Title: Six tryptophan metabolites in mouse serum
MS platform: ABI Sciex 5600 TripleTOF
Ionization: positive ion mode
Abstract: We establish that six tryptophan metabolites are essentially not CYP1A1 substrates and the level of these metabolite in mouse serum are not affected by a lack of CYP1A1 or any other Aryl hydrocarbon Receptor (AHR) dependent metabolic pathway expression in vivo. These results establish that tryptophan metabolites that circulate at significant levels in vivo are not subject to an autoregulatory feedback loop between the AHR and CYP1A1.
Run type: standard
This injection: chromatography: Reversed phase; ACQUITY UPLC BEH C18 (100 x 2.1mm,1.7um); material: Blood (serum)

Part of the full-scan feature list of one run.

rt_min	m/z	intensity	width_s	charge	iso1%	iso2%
12.78	863.404	1.0e3	10	-	-	-
12.78	824.549	8.3e2	18	-	-	-
12.78	852.462	7.6e2	28	-	-	-
12.78	566.323	7.1e2	18	-	-	-
12.78	348.203	3.0e2	18	-	-	-
12.78	150.128	2.2e2	13	-	-	-
12.82	425.280	8.9e2	26	-	-	-
12.82	789.039	8.4e2	18	-	-	-
12.82	900.491	5.2e2	28	-	-	-
12.82	820.531	5.0e2	31	-	-	-
12.86	791.561	1.3e3	23	-	-	-
12.86	413.277	1.1e3	18	-	-	-
12.86	122.096	1.0e3	28	-	-	-
12.86	821.077	9.6e2	23	-	-	-
12.86	361.165	9.5e2	47	-	-	-
12.86	771.568	9.0e2	23	-	-	-
12.86	828.057	7.3e2	21	-	-	-
12.86	435.262	7.0e2	23	-	-	-
12.86	803.050	5.9e2	16	-	-	-
12.86	115.963	2.9e2	16	-	-	-
12.91	409.754	8.0e2	21	-	-	-
12.91	421.260	7.9e2	18	-	-	-
12.91	411.771	6.0e2	26	-	-	-
12.91	799.533	5.6e2	16	-	-	-
12.95	736.582	1.2e3	28	-	-	-
12.95	819.579	9.2e2	21	-	-	-
12.95	826.558	8.4e2	23	-	-	-
12.95	798.090	6.6e2	36	-	-	-
12.95	875.559	6.5e2	21	-	-	-
12.95	525.374	6.4e2	21	-	-	-
12.95	404.789	6.2e2	23	-	-	-
12.95	98.000	3.5e2	36	-	-	-
12.95	90.507	2.8e2	60	-	-	-
12.99	838.622	9.2e2	31	-	-	-
12.99	423.761	5.8e2	41	-	-	-
12.99	108.080	4.5e2	75	-	-	-
13.04	391.281	1.1e3	80	-	-	-
13.04	784.720	9.6e2	10	-	-	-
13.04	842.520	8.3e2	28	-	-	-
13.04	339.185	5.5e2	13	-	-	-
13.08	862.495	1.2e3	23	-	-	-
13.08	126.960	1.2e3	83	-	-	-
13.08	844.526	6.8e2	16	-	-	-
13.08	724.524	5.8e2	39	-	-	-
13.08	868.535	5.7e2	23	-	-	-
13.08	410.748	5.5e2	18	-	-	-
13.12	774.591	8.4e2	41	-	-	-
13.12	888.533	7.7e2	23	-	-	-
13.17	800.573	1.3e3	13	-	-	-
13.17	771.069	1.1e3	21	-	-	-
13.17	824.546	1.0e3	18	-	-	-
13.17	184.073	3.7e2	16	-	-	-
13.21	410.249	7.2e2	8	-	-	-
13.21	78.999	2.9e2	23	-	-	-
13.25	99.968	4.1e2	34	-	-	-
13.30	839.070	1.3e3	23	-	-	-
13.30	863.414	1.1e3	21	-	-	-
13.30	387.845	4.7e2	16	-	-	-
13.34	784.660	9.0e2	23	-	-	-
13.34	70.992	5.2e2	10	-	-	-
13.38	399.765	1.1e3	78	-	-	-
13.38	387.573	6.4e2	65	-	-	-
13.38	100.955	4.4e2	41	-	-	-
13.47	60.044	5.7e2	21	-	-	-
13.51	425.278	1.1e3	16	-	-	-
13.51	813.673	1.0e3	18	-	-	-
13.51	85.941	7.4e2	31	-	-	-
13.51	115.965	6.3e2	13	-	-	-
13.51	432.259	6.1e2	23	-	-	-
13.56	143.959	7.4e2	52	-	-	-
13.64	384.251	8.6e2	26	-	-	-
13.68	213.108	9.6e2	18	-	-	-
13.68	98.961	8.7e2	54	-	-	-
13.73	793.723	1.0e3	28	-	-	-
13.73	353.156	9.6e2	28	-	-	-
13.73	69.994	7.9e2	21	-	-	-
13.77	840.560	1.3e3	36	-	-	-
13.77	862.493	8.6e2	13	-	-	-
13.77	84.994	7.4e2	18	-	-	-
13.81	861.610	1.3e3	21	-	-	-
13.81	421.256	1.0e3	18	-	-	-
13.81	432.758	8.3e2	21	-	-	-
13.86	862.500	1.3e3	16	-	-	-
13.90	814.068	1.2e3	13	-	-	-
13.90	122.965	4.0e2	21	-	-	-
13.94	724.527	7.9e2	34	-	-	-
13.94	800.614	6.2e2	26	-	-	-
13.99	791.546	1.2e3	18	2	133	-
14.03	390.773	1.2e3	31	-	-	-
14.03	920.202	8.9e2	18	-	-	-
14.07	69.993	6.1e2	26	-	-	-
14.12	78.998	4.5e2	36	-	-	-
14.20	319.159	1.2e3	13	-	-	-
14.20	184.985	5.0e2	34	-	-	-
14.29	83.998	7.4e2	36	-	-	-
14.29	384.249	6.4e2	21	-	-	-
14.33	813.673	1.2e3	8	-	-	-
14.38	126.961	8.6e2	36	-	-	-
14.38	399.305	4.4e2	26	-	-	-
14.46	749.524	1.2e3	10	-	-	-
